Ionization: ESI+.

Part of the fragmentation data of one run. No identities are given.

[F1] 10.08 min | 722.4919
- VS, >60%: 685.433
- M, 5-25%: 439.202, 495.263, 663.452, 664.450, 686.440
- W, <5%: 251.047, 327.084, 383.138, 389.160, 439.242, 440.208, 441.213, 496.264, 551.316, 551.357, 552.331, 607.396, 608.400, 642.769, 687.428, 719.417

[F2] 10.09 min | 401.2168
- VS, >60%: 399.309
- S, 25-60%: 352.671, 378.002
- M, 5-25%: 115.966, 116.971, 117.956, 131.971, 148.963, 149.984, 308.938, 309.977, 315.981, 353.180, 353.679, 354.211, 357.988, 358.989, 367.997, 380.002, 387.006, 389.707, 399.217

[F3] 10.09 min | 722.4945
- VS, >60%: 685.435
- M, 5-25%: 327.079, 439.201, 495.272, 496.268, 551.326, 552.327, 607.393, 663.447, 664.450, 686.440
- W, <5%: 203.054, 289.939, 322.224, 383.135, 423.199, 454.977, 468.307, 495.231, 664.503, 717.916, 720.837

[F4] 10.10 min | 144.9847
- VS, >60%: 121.965
- S, 25-60%: 144.982
- M, 5-25%: 123.967, 131.961
- W, <5%: 114.957, 117.955

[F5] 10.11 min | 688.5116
- VS, >60%: 685.435
- S, 25-60%: 686.439
- M, 5-25%: 688.512
- W, <5%: 684.969, 685.201, 685.352

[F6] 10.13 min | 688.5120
- VS, >60%: 685.438, 686.439
- S, 25-60%: 688.513
- W, <5%: 401.905, 431.289, 685.208, 685.545, 686.549, 686.791

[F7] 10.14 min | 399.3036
- VS, >60%: 399.309
- M, 5-25%: 115.964, 116.971, 150.954, 175.022, 176.984, 233.099, 237.105, 247.934, 267.122, 297.201, 325.655, 360.148, 368.005, 369.236, 397.277, 397.312
- W, <5%: 190.906, 197.078, 283.970, 327.979, 336.041

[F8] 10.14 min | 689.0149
- VS, >60%: 685.437, 686.438, 689.011
- M, 5-25%: 118.095, 685.218, 687.447
- W, <5%: 85.100, 121.959, 185.111, 196.991, 204.052, 268.996, 276.119, 322.224, 331.729, 350.176, 416.938, 445.292, 487.990, 522.278, 620.213, 686.920

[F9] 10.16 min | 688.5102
- VS, >60%: 685.432, 688.507
- S, 25-60%: 686.446
- M, 5-25%: 100.113, 225.036, 226.950, 268.971, 281.853, 684.477, 684.961, 685.314, 686.527
- W, <5%: 95.061, 111.116, 265.143, 281.007, 372.831, 380.251, 450.975, 546.462, 624.855, 685.617

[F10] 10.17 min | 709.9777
- VS, >60%: 706.975, 709.983
- S, 25-60%: 157.141, 167.061, 206.891, 235.171, 279.176, 313.197, 344.899, 395.016, 459.975, 472.942, 474.277, 543.415, 565.375, 658.829, 663.455, 682.727, 691.931, 706.135, 706.739, 707.234

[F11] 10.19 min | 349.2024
- VS, >60%: 217.102, 347.192
- S, 25-60%: 127.147, 133.980, 147.042, 162.142, 175.074, 191.066, 205.082, 269.001, 281.106, 281.148, 291.141, 294.062, 313.063, 335.263, 338.261

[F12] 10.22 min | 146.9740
- VS, >60%: 123.965
- M, 5-25%: 121.966, 124.966

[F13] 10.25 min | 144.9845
- VS, >60%: 121.965
- S, 25-60%: 144.982
- M, 5-25%: 123.965, 131.962
- W, <5%: 122.973, 132.966, 133.978

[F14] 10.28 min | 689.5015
- VS, >60%: 689.510
- S, 25-60%: 686.439, 687.444
- M, 5-25%: 145.021, 165.932, 175.045, 188.016, 233.071, 233.168, 270.974, 282.212, 286.981, 293.907, 349.780, 445.131, 462.276, 478.939, 518.841, 558.893, 644.911, 686.019, 687.996

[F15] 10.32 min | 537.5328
- VS, >60%: 282.275
- S, 25-60%: 283.283, 537.539
- M, 5-25%: 203.048, 269.138, 281.288, 299.304, 323.883, 336.801, 477.245, 495.170, 520.534, 535.338
- W, <5%: 204.053, 244.095, 314.996, 390.133, 451.997, 493.328, 494.947, 497.009, 513.045

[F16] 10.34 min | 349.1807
- VS, >60%: 349.183
- W, <5%: 172.039, 203.989, 221.068, 225.018, 281.025, 281.135, 293.140, 296.911, 333.160, 347.181

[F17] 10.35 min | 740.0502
- VS, >60%: 740.047
- S, 25-60%: 738.516
- M, 5-25%: 132.103, 157.099, 165.117, 229.036, 264.168, 299.004, 302.215, 445.966, 467.321, 510.815, 565.039, 573.439, 701.161, 709.495, 720.095, 733.031, 734.822, 737.504, 737.751, 738.014

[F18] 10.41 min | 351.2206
- VS, >60%: 349.183
- S, 25-60%: 351.217
- M, 5-25%: 133.974, 135.004, 175.030, 177.048, 183.098, 236.920, 349.150
- W, <5%: 173.074, 207.087, 217.050, 271.111, 293.173

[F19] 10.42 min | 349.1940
- VS, >60%: 143.043, 181.035, 181.102, 232.112, 279.152, 293.174, 333.195, 347.186
- S, 25-60%: 89.060, 175.152, 221.104, 223.132, 236.125, 249.181, 260.963, 275.112, 281.135, 303.139, 305.171, 309.089, 347.149, 347.217

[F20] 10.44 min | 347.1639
- VS, >60%: 135.001, 174.993, 220.058, 258.983, 261.123, 341.968
- S, 25-60%: 161.019, 196.984, 255.038, 255.904, 278.027, 280.155, 287.039, 345.208

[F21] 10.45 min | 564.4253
- VS, >60%: 564.431
- M, 5-25%: 115.962, 132.988, 133.970, 136.934, 137.011, 168.001, 216.106, 235.102, 270.974, 283.007, 290.042, 325.162, 343.230, 375.213, 454.219, 515.291, 518.895, 534.434, 561.397, 561.530, 562.397

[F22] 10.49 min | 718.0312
- VS, >60%: 718.027
- M, 5-25%: 117.100, 215.153, 216.986, 248.831, 281.180, 310.954, 332.227, 345.237, 379.239, 390.168, 426.994, 466.809, 485.204, 560.950, 565.306, 570.721, 589.730, 595.501, 660.985, 662.689, 715.289
